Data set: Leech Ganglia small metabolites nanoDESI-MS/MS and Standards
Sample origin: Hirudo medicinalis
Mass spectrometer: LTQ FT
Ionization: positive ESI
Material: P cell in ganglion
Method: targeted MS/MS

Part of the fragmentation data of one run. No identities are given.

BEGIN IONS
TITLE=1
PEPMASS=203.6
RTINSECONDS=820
84.8 9
120.0 8
129.0 7
131.0 6
132.9 8
142.9 6
145.0 5
147.0 14
156.9 32
157.9 6
158.9 14
161.0 16
161.9 16
172.9 17
174.9 58
176.0 7
184.9 100
185.9 8
END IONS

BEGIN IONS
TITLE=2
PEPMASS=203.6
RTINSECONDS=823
84.9 8
120.0 7
121.0 5
128.9 9
131.0 7
132.9 8
142.9 6
145.0 6
146.9 16
156.9 30
158.0 6
158.9 18
161.0 17
161.9 22
172.9 18
174.9 55
185.0 100
185.9 8
END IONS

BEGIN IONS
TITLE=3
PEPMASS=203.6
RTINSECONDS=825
84.8 8
120.0 8
121.0 5
128.9 9
131.0 7
132.9 8
143.0 6
146.9 13
156.9 29
158.0 6
158.9 15
160.9 16
161.9 16
172.9 16
174.9 60
176.0 5
184.9 100
185.9 8
END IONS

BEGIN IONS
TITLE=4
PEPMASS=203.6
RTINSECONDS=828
84.9 9
120.0 8
128.9 8
130.9 8
133.0 7
143.0 6
144.9 6
146.9 12
156.9 30
158.0 8
158.9 17
161.0 15
161.9 24
172.8 25
174.9 56
176.0 7
184.9 100
186.0 12
END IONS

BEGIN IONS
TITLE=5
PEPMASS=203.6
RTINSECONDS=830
84.9 10
120.0 7
128.9 10
130.9 8
132.9 6
143.1 5
145.0 6
146.9 13
156.9 35
158.0 6
158.9 18
159.9 7
161.0 17
161.9 22
172.9 19
174.9 58
184.9 100
185.9 9
END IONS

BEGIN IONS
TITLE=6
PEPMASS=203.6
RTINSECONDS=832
84.9 9
119.9 10
121.0 5
129.0 8
131.0 7
132.9 8
142.9 7
144.9 6
147.0 16
156.9 31
157.9 6
158.9 16
161.0 18
161.8 18
172.9 18
174.9 62
185.0 100
185.9 9
END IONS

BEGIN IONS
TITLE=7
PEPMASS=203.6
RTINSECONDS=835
84.9 9
119.9 7
121.0 5
129.0 8
130.9 7
132.9 7
143.0 5
144.9 6
147.0 14
156.9 33
157.9 6
158.9 16
160.9 17
161.8 18
172.8 18
174.9 59
185.0 100
186.0 9
END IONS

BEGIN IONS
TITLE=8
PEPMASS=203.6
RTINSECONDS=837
84.8 8
120.0 7
121.0 4
128.9 9
130.9 8
132.9 7
143.0 5
145.0 6
146.9 13
156.9 30
157.9 5
158.9 18
160.9 15
161.9 19
172.9 16
174.9 55
184.9 100
186.0 8
END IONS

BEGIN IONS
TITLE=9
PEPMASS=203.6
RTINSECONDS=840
84.8 12
120.0 12
121.0 5
129.0 9
130.9 6
132.9 8
142.9 7
146.9 16
156.9 31
157.9 6
158.9 16
161.0 19
161.9 20
172.9 19
174.9 62
175.9 6
185.0 100
185.9 9
END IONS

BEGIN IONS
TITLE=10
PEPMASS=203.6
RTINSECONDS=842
84.9 8
119.9 8
128.9 8
131.0 7
132.9 8
142.9 6
145.0 5
146.9 13
156.9 32
158.1 6
158.9 17
161.0 15
161.9 19
172.8 17
174.9 57
176.0 4
184.9 100
186.0 10
END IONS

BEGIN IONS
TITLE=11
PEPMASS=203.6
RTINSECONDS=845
84.8 9
120.0 8
128.8 9
130.9 8
133.0 8
142.9 5
145.0 6
147.0 13
156.9 34
158.0 6
158.9 17
161.0 16
161.8 21
172.8 19
174.9 58
176.0 5
185.0 100
185.9 8
END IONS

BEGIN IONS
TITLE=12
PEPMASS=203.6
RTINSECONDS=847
84.8 10
119.9 10
129.0 7
131.0 7
133.0 5
143.0 7
145.0 5
146.9 12
156.9 32
157.9 7
158.9 15
161.0 17
161.9 20
172.9 20
174.9 56
176.1 6
185.0 100
185.9 10
END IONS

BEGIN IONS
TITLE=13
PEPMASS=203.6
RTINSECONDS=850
84.8 10
119.8 10
128.9 9
130.9 8
132.9 7
143.0 7
144.9 5
146.9 15
156.9 31
157.9 7
158.9 16
161.0 16
161.9 17
172.9 21
174.9 64
175.9 5
185.0 100
186.0 11
END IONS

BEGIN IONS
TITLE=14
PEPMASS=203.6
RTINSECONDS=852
84.9 11
120.0 9
128.9 9
131.0 8
132.9 6
143.0 6
145.0 5
147.0 14
156.9 33
158.0 7
158.9 17
161.0 15
161.9 23
172.9 23
174.9 58
176.0 5
184.9 100
186.0 10
END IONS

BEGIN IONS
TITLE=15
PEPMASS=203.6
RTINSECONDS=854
84.9 9
120.0 10
121.0 5
128.9 8
130.9 7
133.0 7
142.9 6
147.0 15
156.9 31
158.0 6
158.9 16
161.0 18
161.9 18
172.8 19
174.9 65
175.9 5
184.9 100
185.9 9
END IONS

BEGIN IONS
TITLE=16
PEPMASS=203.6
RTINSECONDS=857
84.9 9
119.9 8
129.0 8
130.9 8
132.9 8
143.0 6
145.0 6
147.1 14
156.9 32
158.0 6
158.9 18
160.9 16
161.9 21
172.9 18
174.9 59
175.9 5
184.9 100
185.9 10
END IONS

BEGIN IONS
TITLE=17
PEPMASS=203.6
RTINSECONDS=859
84.9 12
119.0 5
119.9 9
128.9 10
130.9 6
133.0 9
143.0 7
145.0 6
146.9 17
156.9 32
158.9 17
161.0 19
161.9 19
172.9 19
174.9 65
176.0 6
184.9 100
185.9 10
END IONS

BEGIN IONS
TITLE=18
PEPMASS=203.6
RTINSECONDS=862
84.8 9
120.0 7
128.9 9
131.0 8
132.9 7
142.9 5
145.0 6
147.0 13
156.9 32
157.9 6
158.9 15
160.0 4
161.0 16
161.9 21
172.9 21
174.9 58
184.9 100
186.0 9
END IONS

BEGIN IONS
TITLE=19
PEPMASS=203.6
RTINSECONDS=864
84.8 9
120.0 7
128.8 9
130.9 8
132.9 6
145.0 6
147.0 13
156.9 34
158.0 6
158.9 18
160.0 5
161.0 15
161.9 23
172.9 21
174.9 57
176.0 6
184.9 100
185.9 9
END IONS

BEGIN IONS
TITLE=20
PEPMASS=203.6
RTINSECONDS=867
84.8 9
120.0 8
129.0 8
130.9 8
133.0 8
143.0 6
145.0 4
147.0 16
156.9 31
157.9 5
158.9 16
161.0 16
161.8 22
172.8 19
174.9 59
176.0 4
184.9 100
185.9 10
END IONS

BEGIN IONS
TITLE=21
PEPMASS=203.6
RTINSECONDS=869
84.9 9
119.9 8
128.9 8
130.8 7
132.9 7
142.9 5
144.9 5
147.0 14
156.9 30
158.0 5
158.9 15
159.9 5
161.0 17
161.9 19
172.8 17
174.9 57
185.0 100
186.0 8
END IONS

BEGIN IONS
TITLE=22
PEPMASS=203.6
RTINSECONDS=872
84.8 9
120.0 9
128.9 7
130.9 8
133.0 6
142.9 6
146.9 14
156.9 32
158.0 7
158.9 15
159.9 5
161.0 16
161.9 21
172.9 19
175.0 62
176.0 6
184.9 100
185.9 9
END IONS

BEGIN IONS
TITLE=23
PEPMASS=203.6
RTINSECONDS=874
84.9 8
119.9 8
128.9 9
130.9 8
133.0 7
143.0 5
145.0 6
146.9 13
156.9 33
157.9 6
158.9 16
160.9 15
161.9 21
172.9 18
174.9 56
184.9 100
186.0 9
194.0 4
END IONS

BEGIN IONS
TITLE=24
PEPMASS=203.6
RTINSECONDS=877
84.9 9
119.9 8
129.0 9
130.9 7
132.9 7
142.9 6
145.0 5
147.0 13
156.9 31
157.9 6
158.9 17
160.9 17
161.8 20
172.9 20
174.9 57
176.0 6
184.9 100
185.9 10
END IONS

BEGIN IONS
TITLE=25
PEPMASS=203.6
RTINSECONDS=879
84.9 9
120.0 8
128.9 8
130.9 7
133.0 6
143.0 6
144.9 6
146.9 14
156.9 31
158.0 5
158.9 16
161.0 17
161.9 20
172.9 18
175.0 64
176.0 7
184.9 100
186.0 8
END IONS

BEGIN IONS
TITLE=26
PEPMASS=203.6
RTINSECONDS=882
84.9 10
120.0 7
128.9 8
131.0 8
133.0 6
143.0 6
145.0 5
146.9 14
156.9 31
157.9 7
158.9 18
159.9 5
161.0 15
161.9 22
172.8 18
174.9 58
184.9 100
185.9 9
END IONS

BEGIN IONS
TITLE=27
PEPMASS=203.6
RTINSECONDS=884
85.0 8
120.0 8
129.0 8
131.0 7
133.0 7
143.0 6
144.9 6
147.0 14
156.9 30
157.9 5
158.9 16
160.9 16
161.8 18
172.9 17
174.9 57
175.9 5
185.0 100
186.0 8
END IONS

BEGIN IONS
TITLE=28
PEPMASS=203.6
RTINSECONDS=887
84.8 10
120.0 8
128.8 9
131.0 7
133.0 6
142.9 6
144.9 6
146.9 13
156.9 35
157.9 6
158.9 16
160.0 5
161.0 16
161.9 21
172.9 18
174.9 63
184.9 100
186.0 9
END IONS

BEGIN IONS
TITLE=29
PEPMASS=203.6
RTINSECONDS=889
84.9 10
120.0 9
128.9 8
130.9 6
133.0 6
143.0 7
145.0 5
146.9 13
156.9 37
158.0 7
159.0 15
159.9 5
161.0 18
161.9 22
172.8 21
174.9 57
184.9 100
186.0 12
END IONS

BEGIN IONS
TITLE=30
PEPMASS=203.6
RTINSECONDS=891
84.9 10
120.0 9
128.9 8
131.0 6
133.0 7
143.0 6
145.0 6
147.0 13
156.9 30
158.0 6
158.9 16
161.0 16
161.9 17
172.9 19
174.9 59
176.0 6
185.0 100
185.9 11
END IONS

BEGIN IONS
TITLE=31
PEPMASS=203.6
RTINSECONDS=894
84.9 10
118.9 5
120.0 9
128.9 8
131.0 6
133.0 7
142.9 6
147.0 13
156.9 31
157.9 7
158.9 15
161.0 16
161.9 20
172.9 18
174.9 63
176.0 5
184.9 100
186.0 9
END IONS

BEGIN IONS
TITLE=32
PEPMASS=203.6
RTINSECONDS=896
84.8 12
120.0 10
128.9 8
130.8 8
132.9 7
142.9 6
145.0 5
146.9 14
156.9 35
158.0 5
158.9 17
161.0 15
161.9 24
172.9 18
174.9 57
176.0 5
184.9 100
185.9 10
END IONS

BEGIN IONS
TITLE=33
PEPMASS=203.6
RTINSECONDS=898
84.9 10
118.9 5
120.0 10
128.9 8
130.9 6
133.0 7
143.0 6
146.9 15
156.9 35
158.0 6
158.9 17
161.0 18
161.9 19
172.9 22
175.0 67
176.1 6
184.9 100
186.0 9
END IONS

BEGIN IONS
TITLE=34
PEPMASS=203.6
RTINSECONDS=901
84.9 12
120.0 10
128.9 8
130.9 7
133.0 6
143.0 6
145.0 6
146.9 13
156.9 35
157.9 8
158.9 16
161.0 18
161.9 16
172.9 19
174.9 58
175.9 8
184.9 100
185.9 12
END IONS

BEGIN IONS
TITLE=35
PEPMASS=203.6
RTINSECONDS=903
84.8 9
119.9 8
121.0 5
129.0 10
131.0 6
132.9 8
143.0 7
144.9 6
146.9 14
156.9 31
158.9 17
160.9 16
161.9 22
172.9 19
175.0 66
176.1 4
185.0 100
185.9 8
END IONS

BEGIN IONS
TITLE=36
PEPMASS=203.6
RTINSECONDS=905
84.9 9
120.0 9
128.9 10
130.9 8
133.0 7
143.0 6
144.9 7
147.0 13
156.9 31
157.9 6
158.9 16
161.0 17
161.8 21
172.8 17
174.9 62
175.9 5
184.9 100
186.0 10
END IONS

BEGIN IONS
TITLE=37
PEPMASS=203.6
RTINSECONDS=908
84.8 12
120.0 8
128.9 8
131.0 7
133.0 6
145.0 6
146.9 11
156.9 37
157.9 7
158.9 19
160.0 7
161.0 16
161.9 24
172.8 21
174.9 56
176.0 6
184.9 100
185.9 12
END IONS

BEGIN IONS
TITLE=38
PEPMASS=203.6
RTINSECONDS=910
84.9 8
119.9 8
129.0 7
130.9 6
132.9 7
143.0 5
144.9 5
147.0 13
156.9 32
157.9 6
158.9 16
159.8 6
161.0 14
161.8 20
172.8 18
174.9 53
185.0 100
186.0 10
END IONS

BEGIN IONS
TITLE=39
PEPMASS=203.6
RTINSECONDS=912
84.8 9
120.0 9
128.9 8
130.9 7
133.0 7
142.9 7
145.0 6
146.9 12
156.9 32
158.0 7
158.9 17
161.0 16
161.9 22
172.9 19
174.9 57
176.0 6
184.9 100
186.0 10
END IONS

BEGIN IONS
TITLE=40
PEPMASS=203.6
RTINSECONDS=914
84.8 9
119.9 8
121.0 5
129.0 8
130.9 7
132.9 9
142.9 6
144.9 6
146.9 14
156.9 31
158.9 17
161.0 16
161.9 20
172.8 17
174.9 64
184.9 100
185.9 7
194.1 5
END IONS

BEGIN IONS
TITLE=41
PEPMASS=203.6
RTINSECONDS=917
84.8 10
119.9 10
129.0 8
130.9 7
133.0 7
142.9 6
144.9 6
147.0 13
156.9 31
157.9 6
158.9 18
161.0 14
161.9 20
172.9 23
174.9 56
176.0 5
184.9 100
185.9 8
END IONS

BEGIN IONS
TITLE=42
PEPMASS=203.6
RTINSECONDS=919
84.9 11
119.9 12
121.0 5
129.0 8
130.9 6
132.9 9
142.9 6
146.9 15
156.9 30
158.0 6
158.9 16
161.0 18
161.9 14
172.9 17
174.9 67
175.9 6
184.9 100
186.0 11
END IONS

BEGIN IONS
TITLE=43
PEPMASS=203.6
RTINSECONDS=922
84.8 12
119.9 10
128.9 8
130.9 7
132.9 7
143.0 6
144.9 7
146.9 14
157.0 32
157.9 8
158.9 15
161.0 14
161.9 19
172.9 18
174.9 58
176.0 7
184.9 100
185.9 11
END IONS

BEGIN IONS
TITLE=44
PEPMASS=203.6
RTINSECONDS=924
84.8 10
120.0 10
120.9 5
128.9 9
131.0 7
132.9 7
143.0 7
146.9 15
156.9 31
157.9 5
158.9 15
161.0 18
161.9 20
172.9 17
174.9 63
175.9 5
184.9 100
186.0 10
END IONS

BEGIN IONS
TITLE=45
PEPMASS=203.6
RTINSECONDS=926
84.8 12
119.9 10
129.0 10
130.9 6
132.9 8
142.9 6
144.9 5
146.9 15
156.9 31
157.9 7
158.9 16
159.9 5
161.0 16
161.9 18
172.9 18
174.9 61
184.9 100
186.0 9
END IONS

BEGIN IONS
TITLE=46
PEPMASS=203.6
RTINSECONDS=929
84.9 9
119.9 10
128.8 9
131.0 8
133.0 8
143.0 6
144.9 6
147.0 12
156.9 29
157.9 6
158.9 17
161.0 16
161.9 21
172.8 19
174.9 67
176.0 6
184.9 100
186.0 8
END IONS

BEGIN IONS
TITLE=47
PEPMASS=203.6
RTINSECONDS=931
84.8 10
119.9 8
128.9 8
131.0 6
133.0 7
143.0 6
145.0 5
146.9 14
156.9 31
158.0 7
158.9 16
161.0 16
161.9 22
172.9 17
174.9 58
175.9 6
184.9 100
185.9 10
END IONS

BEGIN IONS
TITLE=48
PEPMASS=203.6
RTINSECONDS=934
84.9 11
120.0 10
128.9 9
131.0 7
133.0 7
142.9 6
145.0 5
146.9 15
156.9 32
158.0 7
158.9 16
161.0 17
161.9 19
172.9 18
174.9 59
175.9 6
184.9 100
185.9 9
END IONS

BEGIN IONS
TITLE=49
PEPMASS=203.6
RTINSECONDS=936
84.8 11
119.9 9
128.9 10
130.9 8
133.0 8
143.0 8
145.0 6
147.0 14
156.9 34
158.0 7
158.9 18
160.0 5
161.0 17
161.8 19
172.9 19
174.9 66
184.9 100
185.9 10
END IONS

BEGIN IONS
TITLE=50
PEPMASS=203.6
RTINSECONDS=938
84.8 9
120.0 8
129.0 8
130.9 8
132.9 8
142.9 6
145.0 6
147.0 13
156.9 34
158.0 6
158.9 17
161.0 16
161.9 21
172.9 19
174.9 56
175.9 5
184.9 100
186.0 9
END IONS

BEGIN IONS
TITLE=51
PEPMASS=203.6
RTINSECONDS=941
84.9 8
119.9 8
128.9 8
130.9 8
133.1 7
142.9 6
145.0 6
147.0 14
156.9 37
158.0 6
158.9 18
161.0 16
161.9 25
172.9 21
174.9 60
176.0 6
184.9 100
186.0 9
END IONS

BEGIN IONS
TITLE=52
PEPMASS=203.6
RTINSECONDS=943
84.8 8
119.9 7
128.9 8
130.8 8
132.9 6
143.0 5
145.0 5
146.9 12
156.9 33
157.9 6
158.9 17
161.0 16
161.9 24
172.8 22
174.9 56
184.9 100
186.0 8
194.1 5
END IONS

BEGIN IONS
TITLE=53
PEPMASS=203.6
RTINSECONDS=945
84.8 7
119.9 6
128.9 8
131.0 8
133.0 6
143.0 5
145.0 5
146.9 13
156.9 31
157.9 5
158.9 17
160.0 5
161.0 14
161.9 21
172.9 19
174.9 59
184.9 100
185.9 8
END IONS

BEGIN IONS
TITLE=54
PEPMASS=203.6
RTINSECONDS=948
84.8 8
120.0 7
128.9 8
130.9 6
132.9 6
142.9 5
145.0 6
146.9 12
156.9 29
158.0 7
158.9 15
160.0 4
161.0 13
161.9 20
172.8 18
174.9 60
184.9 100
185.9 8
END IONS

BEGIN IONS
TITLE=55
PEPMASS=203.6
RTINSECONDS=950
84.8 8
119.9 6
128.8 7
130.9 7
133.0 5
143.0 5
144.9 6
147.0 11
156.9 32
157.9 5
158.9 16
159.9 5
161.0 15
161.8 22
172.9 19
174.9 52
184.9 100
185.9 9
END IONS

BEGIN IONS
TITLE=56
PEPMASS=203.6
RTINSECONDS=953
84.9 8
119.9 7
128.8 9
130.9 6
132.9 6
143.0 5
145.0 6
146.9 12
156.9 29
158.0 6
158.9 16
161.0 15
161.9 19
172.8 16
174.9 56
175.9 4
184.9 100
186.0 9
END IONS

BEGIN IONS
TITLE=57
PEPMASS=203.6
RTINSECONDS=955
84.8 9
119.9 8
128.9 8
130.9 8
133.0 6
143.0 5
144.9 6
146.9 12
156.9 29
157.9 7
158.9 17
159.9 5
161.0 15
161.9 19
172.8 18
174.9 51
184.9 100
186.0 10
END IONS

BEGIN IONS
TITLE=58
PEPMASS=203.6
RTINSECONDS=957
84.8 8
119.9 7
129.0 7
130.9 8
133.0 5
143.0 4
145.0 6
146.9 11
156.9 28
157.9 6
158.9 15
161.0 14
161.9 18
172.8 18
174.9 52
184.9 100
185.9 8
194.0 5
END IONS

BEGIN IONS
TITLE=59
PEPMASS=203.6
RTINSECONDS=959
84.9 7
120.0 8
128.9 9
130.9 7
132.9 6
145.0 5
146.9 12
156.9 28
158.0 5
158.9 16
160.0 5
161.0 15
161.9 18
172.8 17
174.9 56
175.9 5
184.9 100
185.9 9
END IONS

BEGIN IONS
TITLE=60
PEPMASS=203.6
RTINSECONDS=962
84.8 9
119.9 7
129.0 8
130.9 8
132.9 6
143.0 6
144.9 6
146.9 12
156.9 31
157.9 6
158.9 14
161.0 15
161.9 21
172.9 18
174.9 56
184.9 100
186.0 9
194.2 4
END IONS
